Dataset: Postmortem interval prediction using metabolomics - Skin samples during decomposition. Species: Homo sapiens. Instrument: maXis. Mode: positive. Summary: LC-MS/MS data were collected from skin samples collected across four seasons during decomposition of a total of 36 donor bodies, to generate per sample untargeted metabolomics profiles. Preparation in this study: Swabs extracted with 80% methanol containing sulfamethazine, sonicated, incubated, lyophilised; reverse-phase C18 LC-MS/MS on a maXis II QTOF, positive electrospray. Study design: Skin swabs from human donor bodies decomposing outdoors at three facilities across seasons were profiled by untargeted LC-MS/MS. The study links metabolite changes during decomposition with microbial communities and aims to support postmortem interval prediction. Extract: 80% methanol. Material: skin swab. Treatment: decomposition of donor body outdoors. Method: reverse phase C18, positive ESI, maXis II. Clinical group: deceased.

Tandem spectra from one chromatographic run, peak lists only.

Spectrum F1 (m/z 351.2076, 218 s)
strong (>30%): 109.095 151.068 151.094 153.073 193.060 206.050 211.143 349.192
medium (5-30%): 219.119 297.182

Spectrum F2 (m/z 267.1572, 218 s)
strong (>30%): 99.032 139.110 179.070 187.136 192.059 207.132 208.134 223.165 231.137 233.149

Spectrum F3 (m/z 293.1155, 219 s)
strong (>30%): 275.130 293.119
medium (5-30%): 109.106 165.071 169.038 211.076 231.081 237.089 249.083 257.095

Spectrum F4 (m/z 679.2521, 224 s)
strong (>30%): 337.107 365.135
medium (5-30%): 338.095 351.207 366.133
weak (<5%): 335.175 337.200 339.112 366.046 367.147

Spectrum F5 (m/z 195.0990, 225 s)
strong (>30%): 195.097
medium (5-30%): 133.103 163.051 164.043 167.083 167.111 171.034
weak (<5%): 135.050

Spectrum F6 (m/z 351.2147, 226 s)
strong (>30%): 349.161 349.196
medium (5-30%): 153.017 179.108 203.055 211.137 258.116 287.167 315.188 333.171

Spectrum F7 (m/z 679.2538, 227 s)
strong (>30%): 337.106 365.136
medium (5-30%): 335.182 338.103 366.137 367.137
weak (<5%): 117.075 195.098 253.180 367.166

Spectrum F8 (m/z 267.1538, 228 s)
strong (>30%): 161.123 165.093 175.112 191.104 206.126 213.107 231.173 249.148 250.124 251.197

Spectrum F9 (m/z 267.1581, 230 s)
strong (>30%): 267.155
medium (5-30%): 105.035 117.088 137.102 139.070 167.103 175.103 187.148 209.093 211.087

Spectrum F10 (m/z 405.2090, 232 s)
strong (>30%): 199.097 209.123 213.115 217.110 245.128 369.225 387.148 387.205 388.185 388.219

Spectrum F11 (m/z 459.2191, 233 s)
strong (>30%): 195.118 233.076 249.141 301.095 443.237
medium (5-30%): 99.078 194.104 226.136 241.138 323.104

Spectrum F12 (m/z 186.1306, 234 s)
strong (>30%): 163.113 181.126 186.131
medium (5-30%): 85.024 97.104 127.095 135.040 167.095 181.039 183.130
